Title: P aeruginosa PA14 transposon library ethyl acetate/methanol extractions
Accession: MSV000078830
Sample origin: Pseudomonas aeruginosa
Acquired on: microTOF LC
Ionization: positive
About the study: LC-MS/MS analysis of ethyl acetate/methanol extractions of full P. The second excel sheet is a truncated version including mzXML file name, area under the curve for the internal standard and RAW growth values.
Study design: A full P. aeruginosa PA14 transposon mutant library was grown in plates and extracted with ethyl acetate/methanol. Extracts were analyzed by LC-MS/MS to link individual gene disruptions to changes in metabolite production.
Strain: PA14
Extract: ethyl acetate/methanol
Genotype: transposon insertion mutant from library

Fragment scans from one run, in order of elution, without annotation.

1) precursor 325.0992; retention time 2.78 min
"mass/charge","intensity"
"94.068","747"
"100.026","571"
"104.057","593"
"110.077","901"
"128.058","527"
"139.128","571"
"146.028","3296"
"148.034","703"
"172.046","10000"
"173.053","747"
"174.053","1934"
"179.047","637"
"180.046","637"
"187.101","791"
"190.037","7734"
"192.036","659"
"197.137","549"
"200.039","637"
"205.046","549"
"206.042","659"
"208.060","549"
"220.071","1011"

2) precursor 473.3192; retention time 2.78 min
"mass/charge","intensity"
"70.067","851"
"213.120","851"
"215.144","1016"
"217.135","2142"
"218.135","824"
"229.157","10000"
"230.165","1292"
"231.167","632"
"243.957","1154"
"245.123","1016"
"247.056","1896"
"248.056","742"
"260.157","742"
"263.147","934"
"278.141","687"
"281.201","632"
"292.166","687"
"300.173","769"
"319.127","632"
"381.696","742"
"382.756","659"
"470.330","714"

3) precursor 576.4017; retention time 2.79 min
"mass/charge","intensity"
"70.072","919"
"95.060","840"
"110.076","2703"
"154.057","1365"
"155.198","840"
"178.136","945"
"183.151","7480"
"190.139","866"
"206.135","1654"
"211.147","8110"
"212.146","1339"
"217.140","1785"
"223.158","10000"
"224.163","1575"
"229.160","1995"
"231.128","814"
"251.154","6875"
"252.159","1392"
"326.210","2703"
"417.154","919"
"439.291","840"
"461.303","814"

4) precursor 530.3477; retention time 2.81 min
"mass/charge","intensity"
"70.068","407"
"120.086","510"
"127.091","2505"
"155.085","3523"
"156.088","420"
"183.151","327"
"217.135","405"
"229.160","10000"
"230.160","1309"
"245.129","240"
"256.148","198"
"274.159","355"
"284.144","897"
"285.139","133"
"302.155","773"
"371.214","104"
"376.227","370"
"377.234","104"
"399.208","147"

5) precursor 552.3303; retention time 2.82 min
"mass/charge","intensity"
"155.095","859"
"183.149","1337"
"211.145","3557"
"215.144","907"
"229.155","3342"
"230.160","1146"
"281.062","740"
"286.135","883"
"296.142","2244"
"302.164","883"
"303.162","740"
"324.130","787"
"326.210","931"
"342.138","2649"
"343.145","1409"
"366.666","978"
"438.208","1312"
"439.195","10000"
"440.197","1050"
"461.305","764"
"488.303","764"
"507.274","859"

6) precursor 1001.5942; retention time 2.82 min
"mass/charge","intensity"
"70.072","1465"
"136.080","1869"
"155.085","1465"
"183.152","2017"
"230.118","6240"
"233.132","1444"
"252.143","2717"
"261.131","2484"
"269.168","1741"
"318.149","1338"
"329.192","1763"
"337.226","10000"
"338.224","1592"
"343.179","1210"
"365.222","6499"
"366.230","1168"
"376.224","1847"
"390.191","1614"
"530.291","1252"
"594.325","4480"
"595.335","1996"
"772.404","2208"

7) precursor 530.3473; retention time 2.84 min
"mass/charge","intensity"
"70.071","384"
"120.087","803"
"121.085","141"
"127.091","2291"
"128.090","227"
"155.085","3594"
"156.087","364"
"183.148","405"
"217.138","676"
"229.159","10000"
"230.161","1066"
"231.166","178"
"245.131","200"
"274.160","265"
"275.162","285"
"284.144","812"
"285.144","162"
"302.151","382"
"303.159","114"
"371.203","268"
"376.227","162"
"399.206","139"

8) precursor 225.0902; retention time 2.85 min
"mass/charge","intensity"
"119.967","590"
"151.049","415"
"152.050","558"
"153.046","1691"
"155.039","494"
"171.052","558"
"172.058","590"
"178.078","463"
"179.066","10000"
"180.069","798"
"185.067","319"
"196.086","510"
"197.078","989"
"207.062","2678"
"208.062","1196"

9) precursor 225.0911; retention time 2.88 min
"mass/charge","intensity"
"120.043","721"
"130.041","607"
"146.062","512"
"151.041","702"
"152.061","512"
"153.055","1138"
"154.049","512"
"155.067","417"
"168.047","399"
"171.052","645"
"178.033","531"
"179.063","10000"
"180.059","607"
"181.083","493"
"188.928","664"
"195.093","436"
"196.100","550"
"197.065","740"
"198.078","626"
"207.059","6035"
"208.064","911"
"209.072","417"

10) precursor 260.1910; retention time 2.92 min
"mass/charge","intensity"
"120.086","1008"
"133.054","2053"
"144.051","1008"
"146.062","2092"
"147.066","1395"
"148.072","1008"
"153.077","1434"
"158.054","1046"
"159.072","3953"
"160.201","775"
"162.060","969"
"172.079","1318"
"175.064","10000"
"176.082","1162"
"186.092","2557"
"187.102","814"
"189.060","1162"
"196.074","1589"
"214.117","1278"
"242.159","1046"
"243.151","1124"
"258.158","1124"

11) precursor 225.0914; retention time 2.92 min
"mass/charge","intensity"
"102.038","410"
"152.054","945"
"170.065","945"
"175.068","428"
"179.065","10000"
"180.069","1069"
"181.078","570"
"197.072","481"
"205.083","517"
"206.088","677"
"207.057","3726"
"208.058","1069"
"213.064","624"

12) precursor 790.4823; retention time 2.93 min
"mass/charge","intensity"
"136.079","923"
"155.080","474"
"183.155","643"
"217.137","619"
"229.157","4836"
"230.166","1012"
"233.133","988"
"245.133","1615"
"261.129","1414"
"270.147","370"
"286.180","2169"
"287.184","450"
"302.160","418"
"337.225","482"
"346.175","426"
"365.216","426"
"383.233","10000"
"384.235","1004"
"390.196","482"
"408.196","1357"
"530.291","867"
"562.270","530"

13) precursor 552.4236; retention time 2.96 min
"mass/charge","intensity"
"70.067","900"
"86.101","1076"
"113.074","600"
"126.053","564"
"127.064","652"
"130.064","635"
"183.153","2610"
"211.150","7759"
"212.150","1094"
"229.159","10000"
"244.134","900"
"255.164","564"
"279.153","582"
"306.230","706"
"324.230","1164"
"342.246","1447"
"343.193","617"
"415.178","529"
"422.287","793"
"439.302","670"
"440.258","652"
"446.706","529"

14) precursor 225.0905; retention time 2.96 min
"mass/charge","intensity"
"106.036","264"
"120.051","333"
"129.048","1040"
"150.056","291"
"152.050","1068"
"169.116","458"
"170.054","471"
"171.061","264"
"179.064","10000"
"180.074","943"
"181.077","1373"
"183.087","319"
"196.097","860"
"197.076","583"
"200.084","277"
"207.057","2178"
"208.062","1595"
"209.054","471"

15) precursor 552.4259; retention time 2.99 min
"mass/charge","intensity"
"70.071","408"
"109.077","293"
"126.057","238"
"164.105","258"
"183.154","1613"
"184.152","360"
"185.171","224"
"190.113","231"
"211.148","3674"
"212.152","313"
"217.074","231"
"229.159","10000"
"230.161","912"
"231.160","245"
"245.133","218"
"306.227","415"
"324.231","612"
"325.243","286"
"343.240","252"
"421.294","265"
"439.296","592"
"501.277","231"

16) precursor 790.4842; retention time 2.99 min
"mass/charge","intensity"
"120.085","579"
"127.092","517"
"136.081","615"
"155.083","695"
"217.138","2112"
"229.159","6499"
"233.133","2273"
"245.126","1168"
"246.132","526"
"252.137","499"
"261.125","2076"
"262.134","713"
"286.181","1943"
"337.228","651"
"365.227","437"
"383.232","10000"
"384.238","2273"
"408.201","936"
"409.202","428"
"478.270","446"
"530.304","1658"
"562.264","570"

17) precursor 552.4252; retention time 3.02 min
"mass/charge","intensity"
"70.068","797"
"86.097","352"
"87.105","333"
"183.151","2732"
"184.156","1065"
"193.134","352"
"211.147","5166"
"212.147","935"
"225.149","407"
"229.160","10000"
"230.164","843"
"270.959","482"
"278.233","305"
"279.109","333"
"296.233","417"
"306.232","343"
"309.028","296"
"324.230","1102"
"342.234","695"
"382.195","324"
"422.168","333"
"439.285","555"

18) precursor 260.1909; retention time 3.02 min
"mass/charge","intensity"
"70.072","1548"
"147.071","1944"
"159.071","5715"
"161.049","754"
"162.061","4087"
"163.061","1031"
"170.078","873"
"175.064","10000"
"176.074","873"
"186.089","2975"
"188.078","2500"
"189.086","873"
"202.117","913"
"258.153","1548"

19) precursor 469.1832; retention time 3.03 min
"mass/charge","intensity"
"135.113","1326"
"138.078","576"
"221.055","692"
"221.131","894"
"223.164","547"
"241.158","1066"
"244.178","864"
"246.067","10000"
"247.059","2766"
"255.052","750"
"332.124","1038"
"347.136","894"
"353.231","576"

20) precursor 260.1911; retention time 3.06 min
"mass/charge","intensity"
"107.049","1131"
"119.082","788"
"146.065","1610"
"147.075","1507"
"148.079","1027"
"159.071","3870"
"161.069","890"
"162.062","1541"
"163.061","2159"
"172.081","1918"
"174.061","1678"
"175.067","10000"
"176.069","1986"
"177.073","1062"
"184.114","890"
"186.098","3082"
"188.072","3493"
"200.111","856"
"214.135","856"
"218.080","1062"
"242.153","1027"
"258.146","924"

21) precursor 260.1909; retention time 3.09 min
"mass/charge","intensity"
"71.073","1464"
"129.062","1179"
"130.064","1545"
"146.073","1098"
"147.073","2968"
"148.072","1057"
"158.062","1260"
"159.072","6709"
"162.060","2521"
"163.062","1260"
"172.074","1179"
"173.088","1098"
"175.067","10000"
"176.079","2439"
"180.089","1098"
"183.078","1138"
"185.102","1098"
"186.087","976"
"188.076","1301"
"199.075","1057"
"200.120","1179"
"258.149","1829"

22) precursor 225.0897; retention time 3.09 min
"mass/charge","intensity"
"120.047","986"
"129.048","406"
"147.057","580"
"152.050","464"
"159.073","1102"
"169.074","464"
"171.052","464"
"172.071","561"
"178.037","1199"
"179.064","10000"
"180.065","2727"
"181.076","851"
"203.107","406"
"207.058","2438"
"208.064","851"

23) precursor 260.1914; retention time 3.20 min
"mass/charge","intensity"
"95.053","711"
"105.034","607"
"120.048","690"
"130.071","565"
"146.063","1632"
"147.073","3411"
"156.085","690"
"159.071","4039"
"160.067","857"
"162.054","2805"
"172.076","1485"
"174.050","1339"
"175.066","10000"
"176.070","1967"
"177.082","690"
"185.084","1004"
"186.091","2573"
"188.070","2385"
"189.077","1067"
"200.115","565"
"226.116","690"
"242.158","669"

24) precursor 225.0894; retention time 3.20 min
"mass/charge","intensity"
"101.954","463"
"130.042","426"
"152.053","1333"
"153.048","963"
"154.057","370"
"170.070","444"
"171.065","389"
"178.058","797"
"179.062","10000"
"180.068","1222"
"181.065","611"
"184.079","518"
"184.971","593"
"197.078","1389"
"198.078","574"
"207.060","3333"
"208.063","870"
"221.064","407"
"223.021","426"

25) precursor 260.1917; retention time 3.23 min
"mass/charge","intensity"
"130.070","1684"
"133.057","691"
"146.063","1756"
"147.068","2835"
"156.087","603"
"158.059","886"
"159.072","6117"
"160.077","1401"
"162.059","1542"
"172.081","1046"
"173.077","975"
"174.054","833"
"175.065","10000"
"176.069","1719"
"183.077","656"
"186.085","762"
"188.076","1967"
"189.080","762"
"196.111","656"
"211.105","532"
"254.299","656"
"258.155","1418"

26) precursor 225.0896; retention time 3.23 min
"mass/charge","intensity"
"120.050","278"
"146.061","532"
"152.050","641"
"153.062","762"
"154.068","218"
"160.071","266"
"170.072","508"
"171.068","605"
"179.064","10000"
"180.065","1898"
"181.073","351"
"185.092","242"
"194.097","544"
"197.078","1124"
"198.078","327"
"203.060","327"
"206.792","230"
"207.060","4583"
"207.244","266"
"208.062","338"

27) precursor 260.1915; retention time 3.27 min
"mass/charge","intensity"
"105.073","656"
"143.073","633"
"144.078","814"
"146.067","1222"
"147.072","2308"
"148.076","656"
"158.065","1471"
"159.070","5113"
"160.076","2421"
"162.057","1516"
"163.061","588"
"172.081","2036"
"174.060","701"
"175.066","10000"
"176.074","2240"
"184.065","814"
"186.095","2919"
"187.101","1154"
"188.074","1516"
"189.082","1425"
"198.087","724"
"258.157","1968"

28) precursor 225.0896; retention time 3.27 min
"mass/charge","intensity"
"77.045","220"
"128.046","326"
"129.048","211"
"130.041","194"
"148.025","255"
"152.050","537"
"153.053","432"
"154.049","167"
"170.061","908"
"171.069","194"
"178.050","344"
"179.063","10000"
"180.070","1683"
"181.091","282"
"188.061","220"
"197.074","854"
"207.060","2212"
"208.062","661"

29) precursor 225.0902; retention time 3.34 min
"mass/charge","intensity"
"128.050","162"
"130.047","106"
"152.052","745"
"153.049","446"
"170.065","224"
"171.059","254"
"179.065","10000"
"180.068","1276"
"181.071","124"
"197.075","742"
"207.059","2954"
"208.063","612"

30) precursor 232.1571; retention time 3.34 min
"mass/charge","intensity"
"116.055","822"
"118.069","906"
"120.044","935"
"130.064","538"
"144.045","1615"
"146.062","737"
"158.062","1898"
"159.070","10000"
"160.054","878"
"162.061","2323"
"163.062","765"
"164.064","850"
"172.080","2805"
"173.135","878"
"175.067","2295"
"184.080","680"
"186.094","7109"
"187.102","1870"
"214.154","652"

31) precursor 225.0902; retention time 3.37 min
"mass/charge","intensity"
"125.039","113"
"128.055","138"
"152.054","1299"
"153.052","471"
"154.045","118"
"159.074","191"
"170.065","506"
"171.062","410"
"172.062","136"
"179.064","10000"
"180.068","1198"
"197.072","549"
"207.059","2271"
"208.064","559"

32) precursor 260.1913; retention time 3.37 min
"mass/charge","intensity"
"119.082","537"
"123.122","537"
"130.071","632"
"133.054","1280"
"145.054","585"
"147.068","1880"
"158.064","932"
"159.072","3397"
"160.075","869"
"162.057","2022"
"172.079","2117"
"173.084","521"
"175.066","10000"
"176.072","2227"
"183.069","648"
"184.080","759"
"185.084","695"
"186.085","1770"
"188.076","1248"
"190.104","569"
"202.091","569"
"258.157","585"

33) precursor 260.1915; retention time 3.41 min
"mass/charge","intensity"
"116.055","488"
"119.075","650"
"129.062","477"
"133.059","401"
"146.064","2091"
"147.070","1441"
"158.062","1030"
"159.071","4323"
"160.075","1106"
"162.061","2351"
"163.053","347"
"172.081","823"
"175.066","10000"
"176.070","1561"
"177.073","347"
"184.080","574"
"186.092","2936"
"188.076","683"
"198.091","347"
"200.108","488"
"253.944","357"
"258.156","921"

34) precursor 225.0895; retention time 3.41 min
"mass/charge","intensity"
"127.064","387"
"152.057","720"
"153.049","853"
"154.057","267"
"159.057","293"
"170.070","280"
"171.057","867"
"178.927","213"
"179.064","10000"
"180.070","2346"
"181.080","573"
"184.080","867"
"189.060","413"
"197.075","840"
"207.059","3799"
"208.060","467"

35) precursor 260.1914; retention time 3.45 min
"mass/charge","intensity"
"93.057","527"
"130.071","1205"
"144.053","783"
"146.066","1928"
"147.070","3298"
"148.071","512"
"158.067","1702"
"159.072","9429"
"160.075","1295"
"162.061","2349"
"163.053","557"
"172.074","648"
"173.077","1280"
"175.066","10000"
"176.071","2064"
"184.077","678"
"186.090","3177"
"188.076","1883"
"189.082","512"
"214.117","798"
"227.038","527"
"258.165","889"

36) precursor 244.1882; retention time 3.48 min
"mass/charge","intensity"
"79.050","1341"
"117.059","1073"
"158.046","728"
"159.070","10000"
"160.080","843"
"162.070","1341"
"172.077","2528"
"183.074","690"
"184.081","5977"
"187.058","1494"
"198.100","1073"
"199.106","1226"
"201.086","958"
"242.157","2452"

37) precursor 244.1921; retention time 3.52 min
"mass/charge","intensity"
"147.072","2733"
"159.070","10000"
"160.080","2325"
"172.081","3467"
"175.068","1591"
"183.207","1183"
"184.079","938"
"185.088","4693"
"186.091","1183"
"198.104","1020"
"226.087","1265"
"229.097","1795"
"242.158","2733"

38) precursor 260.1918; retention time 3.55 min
"mass/charge","intensity"
"117.059","293"
"130.071","432"
"146.064","1298"
"147.068","1942"
"158.063","685"
"159.071","3661"
"160.071","772"
"162.056","1384"
"172.081","1065"
"173.086","386"
"175.065","10000"
"176.071","1351"
"184.079","586"
"186.088","466"
"187.096","625"
"188.075","2063"
"189.081","486"
"198.092","612"
"199.100","399"
"200.103","419"
"215.125","439"
"258.160","679"

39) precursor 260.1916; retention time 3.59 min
"mass/charge","intensity"
"146.065","1432"
"147.070","2429"
"154.065","269"
"158.065","582"
"159.073","4064"
"160.074","807"
"162.058","2101"
"163.057","480"
"172.080","1891"
"173.082","364"
"175.066","10000"
"176.071","1593"
"184.081","1134"
"186.091","2181"
"188.076","2095"
"189.081","742"
"198.095","807"
"200.110","276"
"227.153","283"
"228.153","262"
"232.170","276"
"258.151","625"

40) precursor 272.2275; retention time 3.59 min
"mass/charge","intensity"
"130.071","773"
"140.145","851"
"145.051","747"
"159.072","4022"
"160.082","876"
"164.996","1108"
"168.081","2449"
"170.070","541"
"172.078","2860"
"173.093","1185"
"175.066","644"
"184.078","5953"
"185.084","5104"
"186.091","1367"
"188.065","979"
"198.100","696"
"213.129","618"
"214.126","1341"
"226.126","567"
"253.183","670"
"256.173","1237"
"270.188","10000"

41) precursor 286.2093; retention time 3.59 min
"mass/charge","intensity"
"130.071","1517"
"146.077","982"
"150.987","1607"
"158.074","1563"
"159.074","5399"
"160.068","1874"
"170.062","1205"
"172.085","2768"
"173.084","2633"
"175.066","5089"
"179.055","1563"
"184.076","3973"
"185.079","2500"
"186.063","5266"
"188.078","4419"
"196.074","1563"
"198.096","3616"
"199.102","1250"
"202.085","1874"
"204.098","1741"
"269.183","1339"
"270.189","10000"

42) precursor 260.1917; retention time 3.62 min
"mass/charge","intensity"
"130.073","372"
"133.058","729"
"144.055","387"
"146.064","1503"
"147.072","1686"
"148.081","372"
"159.071","6580"
"160.073","605"
"162.060","1569"
"170.062","474"
"172.079","722"
"173.088","547"
"175.065","10000"
"176.067","1218"
"184.080","817"
"185.076","350"
"186.092","2671"
"187.098","883"
"188.074","2613"
"189.077","679"
"202.095","584"
"258.158","1299"

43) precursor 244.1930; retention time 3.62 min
"mass/charge","intensity"
"120.051","538"
"131.069","816"
"132.078","389"
"146.067","928"
"154.073","630"
"155.063","445"
"158.062","630"
"159.072","10000"
"160.072","1595"
"162.063","501"
"168.082","1002"
"172.081","4896"
"173.088","1113"
"175.059","482"
"176.071","668"
"184.078","3896"
"185.080","1670"
"186.084","668"
"188.141","501"
"200.075","371"
"214.126","482"
"242.154","556"

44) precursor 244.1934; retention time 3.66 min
"mass/charge","intensity"
"121.052","761"
"130.064","1440"
"144.089","652"
"158.067","1522"
"159.071","10000"
"160.078","1685"
"161.082","516"
"162.059","1005"
"164.032","625"
"169.096","516"
"172.082","4890"
"173.085","2690"
"174.050","570"
"175.071","1277"
"184.079","4620"
"185.083","1576"
"186.062","842"
"200.113","625"
"242.079","516"
"242.160","1793"

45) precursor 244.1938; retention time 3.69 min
"mass/charge","intensity"
"71.095","578"
"130.064","289"
"145.055","381"
"146.054","457"
"158.066","411"
"159.071","10000"
"160.076","852"
"161.074","396"
"162.956","441"
"168.156","365"
"172.078","2511"
"173.090","761"
"175.067","1111"
"177.040","411"
"184.082","3120"
"185.080","502"
"186.077","548"
"187.098","335"
"188.099","563"
"200.111","304"
"201.240","350"
"242.159","2237"

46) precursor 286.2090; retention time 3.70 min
"mass/charge","intensity"
"130.070","1703"
"146.068","2445"
"158.059","1616"
"159.073","6157"
"160.077","2883"
"162.062","1484"
"171.069","1398"
"172.075","1572"
"175.069","10000"
"176.070","1659"
"183.074","1921"
"184.080","2489"
"185.085","2576"
"186.071","3274"
"188.080","6157"
"198.092","6245"
"199.102","1747"
"203.116","1398"
"240.140","1791"
"270.196","3843"
"271.190","1747"
"284.205","2664"

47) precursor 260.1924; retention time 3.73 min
"mass/charge","intensity"
"130.067","396"
"133.054","358"
"146.064","2057"
"147.070","1004"
"158.063","1215"
"159.072","10000"
"160.073","1048"
"162.061","2034"
"163.062","331"
"172.080","1720"
"173.080","505"
"174.085","489"
"175.067","6452"
"176.071","1292"
"184.082","358"
"186.093","2513"
"187.096","402"
"188.074","1215"
"189.086","298"
"204.098","375"
"214.125","521"
"258.154","1025"

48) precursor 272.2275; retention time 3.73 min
"mass/charge","intensity"
"104.063","674"
"130.071","543"
"147.119","609"
"158.058","444"
"159.072","10000"
"160.071","839"
"162.059","460"
"167.074","543"
"169.091","460"
"172.078","4424"
"173.084","2828"
"175.066","1217"
"184.081","8060"
"184.199","872"
"185.090","4178"
"186.096","1168"
"197.084","510"
"198.094","625"
"199.093","395"
"200.066","395"
"242.169","428"
"270.189","10000"

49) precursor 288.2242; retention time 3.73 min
"mass/charge","intensity"
"145.055","530"
"146.058","837"
"154.065","564"
"158.062","1316"
"159.070","5059"
"160.078","1504"
"161.082","615"
"162.057","1401"
"172.080","3862"
"173.090","735"
"174.061","974"
"175.071","2273"
"183.073","1743"
"184.080","2085"
"185.081","1316"
"186.087","752"
"198.094","4358"
"199.099","1162"
"210.088","854"
"270.188","10000"
"271.190","1384"
"286.185","4546"

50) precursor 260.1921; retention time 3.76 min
"mass/charge","intensity"
"130.068","741"
"144.048","651"
"146.062","1261"
"147.072","1286"
"158.063","2300"
"159.070","10000"
"160.075","1153"
"162.057","2597"
"163.062","596"
"172.078","3287"
"173.084","719"
"175.066","6956"
"176.073","1222"
"177.070","532"
"184.077","481"
"186.091","3559"
"187.098","536"
"188.075","2354"
"189.080","485"
"200.108","566"
"214.131","779"
"258.150","660"

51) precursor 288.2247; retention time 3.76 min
"mass/charge","intensity"
"147.078","565"
"158.062","1469"
"159.072","6304"
"160.077","802"
"162.057","712"
"172.079","2192"
"173.084","542"
"175.064","1741"
"176.074","644"
"184.078","2812"
"185.084","1604"
"186.073","927"
"188.072","1006"
"198.094","3176"
"201.080","565"
"202.091","746"
"212.106","621"
"214.125","587"
"240.144","734"
"270.188","10000"
"271.185","1209"
"286.181","3560"

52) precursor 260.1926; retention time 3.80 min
"mass/charge","intensity"
"130.071","1135"
"144.047","545"
"146.063","1873"
"147.071","2070"
"158.064","2744"
"159.072","10000"
"160.077","1165"
"162.058","1869"
"172.078","3677"
"173.081","582"
"175.066","8308"
"176.071","1617"
"183.073","595"
"184.078","1730"
"186.093","3292"
"187.096","733"
"188.075","1659"
"189.079","812"
"198.094","2124"
"199.098","754"
"200.108","1190"
"258.154","1726"

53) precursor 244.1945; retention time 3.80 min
"mass/charge","intensity"
"116.055","691"
"118.068","422"
"130.063","438"
"143.080","506"
"144.043","590"
"146.062","2108"
"159.071","10000"
"160.952","438"
"161.070","843"
"167.074","455"
"168.084","658"
"172.077","3979"
"173.087","1736"
"175.070","1736"
"183.078","506"
"184.078","3643"
"185.084","3675"
"186.099","1130"
"187.093","1045"
"198.087","455"
"199.102","506"
"242.158","3979"

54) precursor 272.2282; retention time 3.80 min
"mass/charge","intensity"
"131.076","740"
"134.063","514"
"147.074","803"
"158.062","1630"
"159.072","8019"
"160.074","2446"
"162.059","489"
"168.085","1229"
"172.078","8019"
"173.083","1944"
"175.069","1919"
"183.069","552"
"184.079","8081"
"185.088","3612"
"186.092","1668"
"187.096","401"
"188.082","740"
"189.077","564"
"198.096","1054"
"199.102","903"
"200.102","451"
"270.190","10000"

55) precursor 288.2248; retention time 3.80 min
"mass/charge","intensity"
"145.054","1448"
"146.067","3367"
"158.066","2323"
"159.070","9665"
"160.076","2930"
"162.056","2492"
"171.127","1212"
"172.082","1616"
"175.067","10000"
"176.070","2323"
"183.072","1785"
"184.078","4916"
"185.087","3266"
"186.083","2424"
"188.074","1718"
"198.091","3973"
"199.093","1314"
"202.081","1212"
"212.104","1852"
"270.197","3603"
"271.190","1448"
"286.185","9696"

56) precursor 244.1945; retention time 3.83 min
"mass/charge","intensity"
"92.070","273"
"130.068","539"
"144.085","344"
"145.054","253"
"147.068","266"
"156.081","539"
"158.063","487"
"159.072","10000"
"160.077","1571"
"168.084","1207"
"169.092","506"
"172.078","5275"
"173.086","519"
"174.086","331"
"175.067","467"
"181.091","266"
"182.113","273"
"184.079","7891"
"185.085","3091"
"186.091","1143"
"187.099","351"
"242.158","3461"

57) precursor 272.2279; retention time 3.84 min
"mass/charge","intensity"
"118.071","286"
"142.944","258"
"145.055","258"
"146.062","526"
"147.070","618"
"158.059","267"
"159.072","10000"
"160.073","1051"
"161.091","258"
"163.062","267"
"172.079","3560"
"173.081","811"
"175.067","544"
"183.069","396"
"184.080","5939"
"185.087","3410"
"186.096","2710"
"188.070","507"
"198.095","1364"
"212.190","267"
"245.084","277"
"270.189","8324"

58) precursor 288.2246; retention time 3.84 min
"mass/charge","intensity"
"71.089","779"
"131.069","761"
"146.066","1068"
"158.068","905"
"159.070","4601"
"160.078","1848"
"162.059","2500"
"172.082","2500"
"175.064","2516"
"176.072","2318"
"183.072","724"
"184.080","3549"
"185.094","1123"
"186.090","2282"
"187.057","688"
"188.076","1322"
"198.094","1956"
"199.100","670"
"212.109","996"
"267.310","670"
"270.190","1105"
"286.183","10000"

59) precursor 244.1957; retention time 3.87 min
"mass/charge","intensity"
"120.051","184"
"130.068","403"
"144.043","139"
"145.054","167"
"146.063","192"
"158.067","368"
"159.072","10000"
"160.074","1421"
"172.080","3726"
"173.086","987"
"174.092","307"
"175.070","128"
"184.080","169"
"185.084","151"
"186.089","161"
"188.114","142"
"242.158","126"

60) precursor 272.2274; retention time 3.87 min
"mass/charge","intensity"
"114.863","455"
"130.071","769"
"146.062","354"
"148.064","304"
"159.070","10000"
"160.075","1255"
"168.084","901"
"170.062","283"
"172.077","5557"
"173.086","1559"
"175.064","668"
"184.080","9621"
"185.086","3239"
"186.094","2965"
"187.102","871"
"189.086","304"
"198.092","455"
"209.174","364"
"221.141","293"
"237.035","293"
"270.040","324"
"270.188","9825"
